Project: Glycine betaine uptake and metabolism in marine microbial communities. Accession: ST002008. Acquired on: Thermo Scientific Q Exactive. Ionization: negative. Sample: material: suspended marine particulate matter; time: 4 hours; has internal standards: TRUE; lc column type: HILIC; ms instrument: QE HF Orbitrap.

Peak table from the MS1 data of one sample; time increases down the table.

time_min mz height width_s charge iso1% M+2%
3.23 91.0290 5.4e5 16 - - -
3.23 121.0509 4.5e5 6 - - -
3.23 198.0781 2.3e5 8 - - -
3.23 228.0439 2.1e5 39 - - -
3.23 175.0619 2.0e5 17 - - -
3.23 107.0240 1.9e5 14 - - -
3.23 162.0665 1.8e5 9 - - -
3.23 189.0774 1.5e5 7 - - -
3.23 177.0775 1.4e5 7 - - -
3.30 228.0377 1.9e5 8 - - -
3.31 154.0866 1.5e5 24 - - -
3.31 112.9981 1.2e5 6 - - -
3.33 60.9668 2.8e5 28 - - -
3.33 125.0346 1.8e5 38 - - -
3.33 138.0663 1.4e5 11 - - -
3.36 99.0188 1.4e5 12 - - -
3.37 120.0557 6.3e5 4 - - -
3.37 145.0511 6.2e5 4 - - -
3.37 118.0401 5.1e5 5 - - -
3.37 130.0401 4.7e5 6 - - -
3.37 157.0512 3.7e5 8 - - -
3.37 105.0447 3.7e5 6 - - -
3.37 133.0510 3.7e5 6 - - -
3.37 131.0353 3.4e5 6 - - -
3.37 171.0668 3.4e5 5 - - -
3.37 148.0508 3.4e5 18 - - -
3.37 61.0170 2.7e5 13 - - -
3.37 147.0667 2.5e5 9 - - -
3.37 136.0507 2.2e5 13 - - -
3.37 173.0825 2.0e5 6 - - -
3.39 336.3276 1.4e5 57 - - -
3.39 80.9156 1.2e5 5 - - -
3.39 103.9979 1.1e5 13 - - -
3.41 228.0407 2.0e5 15 - - -
3.41 63.9995 1.7e5 19 - - -
3.42 114.0186 1.7e5 7 - - -
3.42 146.0238 1.4e5 32 - - -
3.44 92.0494 1.8e5 24 - - -
3.44 60.9734 1.3e5 7 - - -
3.44 171.1020 1.0e5 10 - - -
3.44 169.0526 9.6e4 8 - - -
3.45 61.0270 3.2e5 63 - - -
3.45 138.0188 1.2e5 29 - - -
3.45 280.2652 1.1e5 8 - - -
3.47 228.9318 3.4e5 101 - - -
3.47 246.9301 1.6e5 18 - - -
3.50 112.9845 1.4e5 8 - - -
3.52 65.0133 2.7e5 8 - - -
3.52 61.0058 1.9e5 16 - - -
3.52 95.0240 1.5e5 24 - - -
3.52 99.0188 1.2e5 6 - - -
3.55 112.9981 1.4e5 27 - - -
3.55 115.0390 1.1e5 11 - - -
3.59 61.0271 3.3e5 26 - - -
3.59 122.9665 1.9e5 110 - - -
3.61 118.9257 1.2e5 10 - - -
3.61 80.9156 9.2e4 8 - - -
3.62 311.1692 1.3e5 32 - - -
3.64 146.0238 1.2e5 8 - - -
3.64 134.8937 1.1e5 8 - - -
3.66 61.0054 2.3e5 12 - - -
3.66 61.0106 1.5e5 8 - - -
3.66 101.0233 9.8e4 8 - - -
3.69 134.0350 3.4e5 5 - - -
3.69 81.0446 3.1e5 8 - - -
3.69 133.0509 1.7e5 12 - - -
3.69 186.0781 1.7e5 10 - - -
3.69 61.0368 1.5e5 6 - - -
3.74 130.0401 2.4e5 11 - - -
3.74 76.9688 1.5e5 29 - - -
3.77 65.0134 4.2e5 6 - - -
3.77 136.0507 2.6e5 14 - - -
3.77 110.9747 2.6e5 14 - - -
3.77 110.0348 1.8e5 8 - - -
3.77 162.0665 1.7e5 17 - - -
3.77 227.2015 1.5e5 56 - - -
3.77 334.8965 1.2e5 6 - - -
3.78 90.9702 1.2e5 15 - - -
3.83 82.9529 1.6e5 15 - - -
3.83 228.0377 1.6e5 10 - - -
3.83 166.9567 1.2e5 8 - - -
3.84 293.1762 3.5e5 68 - - -
3.88 146.0238 9.5e4 10 - - -
3.89 105.9348 1.1e5 18 - - -
3.91 82.0399 4.4e5 8 - - -
3.91 163.0617 2.6e5 8 - - -
3.91 228.0344 2.2e5 9 - - -
3.91 325.1844 1.1e5 11 - - -
3.91 173.0824 8.6e4 4 - - -
3.92 91.0291 6.0e5 5 - - -
3.92 132.0557 6.0e5 5 - - -
3.92 145.0510 5.2e5 7 - - -
3.92 138.0663 2.2e5 7 - - -
3.92 157.0512 1.9e5 22 - - -
3.92 107.0240 1.6e5 10 - - -
3.92 100.0393 1.4e5 24 - - -
3.92 96.0556 1.2e5 15 - - -
3.97 92.0494 1.6e5 9 - - -
3.97 334.8963 1.2e5 12 - - -
3.99 154.0866 1.1e5 23 - - -
